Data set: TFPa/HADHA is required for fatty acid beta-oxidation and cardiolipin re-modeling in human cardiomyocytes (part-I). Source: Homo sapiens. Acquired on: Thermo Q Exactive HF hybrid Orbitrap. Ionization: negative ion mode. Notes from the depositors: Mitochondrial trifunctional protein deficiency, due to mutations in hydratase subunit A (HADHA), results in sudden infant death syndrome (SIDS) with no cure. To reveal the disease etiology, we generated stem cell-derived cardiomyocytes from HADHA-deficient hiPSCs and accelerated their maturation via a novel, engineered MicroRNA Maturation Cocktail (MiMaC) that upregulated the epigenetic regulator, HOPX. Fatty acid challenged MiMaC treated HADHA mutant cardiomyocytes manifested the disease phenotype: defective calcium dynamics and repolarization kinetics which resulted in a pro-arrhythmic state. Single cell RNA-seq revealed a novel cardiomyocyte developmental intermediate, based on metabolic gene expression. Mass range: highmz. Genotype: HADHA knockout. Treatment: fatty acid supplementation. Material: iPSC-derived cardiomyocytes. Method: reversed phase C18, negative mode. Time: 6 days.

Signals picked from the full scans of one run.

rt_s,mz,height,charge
533,1670.9572,1.9e4,-
533,1727.9480,1.7e4,-
533,1612.9915,1.7e4,-
534,1627.0262,1.6e4,1
534,1724.9444,2.1e4,-
534,1746.0076,1.8e4,-
534,1413.9801,8.1e4,-
534,1685.9847,2.6e4,-
534,1464.9971,2.2e4,-
534,1589.0007,1.9e4,-
534,1671.9584,1.7e4,1
534,1668.9695,1.8e4,1
534,1683.9628,1.7e4,-
534,1460.0027,1.3e5,1
534,1433.9867,8.8e4,1
534,1603.9796,5.4e4,-
534,1666.0062,4.2e4,-
534,1415.9867,2.9e4,1
534,1388.9677,2.1e4,-
534,1446.0151,1.7e4,1
534,1456.9823,3.0e4,-
534,1743.9512,1.7e4,-
535,1565.9905,1.8e4,-
536,1482.9950,2.8e4,-
536,1461.9979,8.6e4,1
536,1486.0201,2.3e4,1
537,1639.3922,2.3e4,-
537,1607.3755,1.8e4,-
538,1611.3727,3.1e4,1
538,1618.4042,2.2e4,-
538,1634.3941,2.8e4,1
538,1620.4048,2.2e4,1
539,1608.3768,2.6e4,1
539,1619.4035,2.3e4,-
539,1488.9988,5.8e4,1
539,1608.0197,3.7e4,-
539,1409.9881,3.3e4,1
539,1323.9364,3.1e4,1
539,1271.8748,1.9e4,-
539,1547.9908,1.9e4,-
539,1690.0165,1.6e4,-
540,1610.0180,2.3e4,-
540,1487.9970,6.1e4,-
540,1270.8703,2.1e4,-
540,1469.0228,2.9e4,1
540,1371.9324,6.5e4,-
540,1609.0226,3.4e4,-
540,1610.9940,3.0e4,-
541,1372.9362,5.8e4,-
541,1532.0554,3.7e4,1
541,1492.0336,2.2e4,1
543,1552.0338,3.9e4,1
543,1530.0448,1.2e5,1
543,1482.9240,6.9e4,-
543,1437.0079,3.1e4,-
543,1484.9188,3.1e4,1
543,1455.9124,2.6e4,1
543,1547.9463,2.3e4,-
543,1489.9728,2.2e4,-
543,1522.0622,1.8e4,-
544,1609.9736,2.6e4,-
544,1412.0042,2.5e4,1
544,1636.9858,1.8e4,-
544,1483.9213,5.1e4,-
545,1486.9474,2.6e4,-
545,1635.9714,2.2e4,-
545,1471.9606,8.9e4,-
545,1481.9215,6.8e4,-
545,1517.9648,5.8e4,1
545,1513.9738,5.4e4,-
545,1614.9947,4.7e4,-
545,1599.9695,4.1e4,1
545,1445.9443,3.9e4,1
545,1589.9443,3.9e4,-
545,1608.9773,3.1e4,-
545,1429.2085,2.8e4,-
545,1565.8985,2.6e4,1
545,1602.0018,2.5e4,-
545,1671.9403,2.2e4,-
545,1530.9350,2.2e4,-
545,1521.0595,2.1e4,-
545,1548.9567,2.1e4,-
545,1681.9682,1.9e4,-
545,1434.9985,1.9e4,-
545,1564.9269,1.8e4,-
545,1691.9435,1.7e4,-
545,1630.9538,1.7e4,-
545,1505.9493,5.5e4,1
545,1556.9585,3.5e4,-
545,1583.9860,3.2e4,-
545,1563.9912,2.3e4,-
545,1641.9956,2.0e4,-
546,1472.9625,7.0e4,-
546,1574.9651,4.1e4,-
546,1592.9089,4.0e4,1
546,1607.9689,3.2e4,-
546,1514.9811,2.8e4,1
546,1527.9380,2.7e4,-
546,1609.9596,2.3e4,1
546,1465.9445,2.3e4,-
546,1296.8851,2.1e4,-
546,1407.0002,1.8e4,-
546,1658.9794,1.7e4,-
546,1616.9587,6.7e4,-
546,1512.9674,6.6e4,-
546,1613.9940,6.1e4,-
546,1525.9908,6.1e4,-
546,1491.9464,5.5e4,-
546,1590.9397,4.6e4,1
546,1634.9919,4.2e4,1
546,1529.9334,2.8e4,-
546,1428.2064,2.8e4,-
546,1427.7871,2.6e4,1
546,1637.9747,2.5e4,-
546,1682.9771,2.2e4,-
546,1665.9657,2.0e4,-
546,1695.9739,2.0e4,1
546,1672.9486,2.0e4,1
546,1569.9426,1.8e4,1
546,1779.9540,1.7e4,-
546,1272.8839,1.7e4,-
546,1629.9505,1.8e4,-
546,1466.9458,2.2e4,1
547,1656.9667,2.2e4,1
547,1675.9397,2.1e4,-
547,1551.9851,8.0e4,-
547,1492.9510,4.2e4,1
547,1454.8007,3.4e4,-
547,1528.9343,3.1e4,-
547,1611.9687,2.9e4,-
547,1298.8988,2.8e4,-
547,1595.9211,2.4e4,-
547,1647.9566,2.1e4,1
547,1631.9313,2.0e4,-
547,1549.9099,1.7e4,1
547,1553.9715,6.4e4,1
547,1641.0125,6.3e4,-
547,1617.9557,5.1e4,-
547,1627.9995,2.7e4,-
547,1612.9402,2.0e4,-
547,1693.9520,1.7e4,-
547,1667.9494,1.7e4,-
547,1455.1882,2.9e4,-
547,1697.9631,2.2e4,1
547,1516.9916,2.0e4,-
547,1297.8895,1.9e4,-
547,1676.9065,1.7e4,1
547,1485.3835,1.7e4,-
548,1497.9741,1.0e5,1
548,1538.9867,8.1e4,1
548,1640.0089,7.2e4,-
548,1580.9824,6.0e4,-
548,1625.9835,5.3e4,1
548,1454.2287,3.8e4,1
548,1573.9620,3.6e4,-
548,1556.9431,3.5e4,-
548,1638.9480,2.3e4,-
548,1602.0154,2.2e4,1
548,1636.9743,2.0e4,-
548,1575.9287,1.9e4,-
548,1544.9845,7.2e4,-
548,1633.9847,4.2e4,-
548,1615.9600,5.7e4,-
548,1619.9361,5.2e4,-
548,1643.9796,3.7e4,1
548,1576.9222,3.2e4,-
548,1655.9673,3.0e4,-
548,1724.9717,1.7e4,1
548,1565.9927,1.7e4,-
549,1579.9835,7.7e4,-
549,1552.9846,7.3e4,-
549,1618.9343,4.7e4,-
549,1453.7951,3.3e4,-
549,1540.9949,3.1e4,-
549,1662.9892,2.1e4,-
549,1707.9888,1.9e4,1
549,1702.9548,1.9e4,-
549,1703.9271,1.8e4,1
549,1658.9571,1.8e4,-
549,1589.9761,1.8e4,-
549,1543.9803,7.9e4,-
549,1642.0017,3.9e4,-
549,1620.9362,3.6e4,1
549,1665.9979,2.9e4,-
549,1571.9997,2.0e4,-
549,1601.9434,1.8e4,-
549,1721.9916,1.8e4,-
550,1584.0163,9.2e4,1
550,1586.9906,8.1e4,1
550,1545.9872,3.9e4,-
550,1523.9922,3.9e4,1
550,1645.9520,3.4e4,1
550,1578.0055,3.2e4,1
550,1438.0149,2.6e4,-
550,1606.0024,2.3e4,-
550,1653.0022,1.7e4,-
550,1454.8437,1.7e4,-
550,1668.0169,1.6e4,-
550,1642.9824,5.1e4,-
550,1569.9999,3.7e4,1
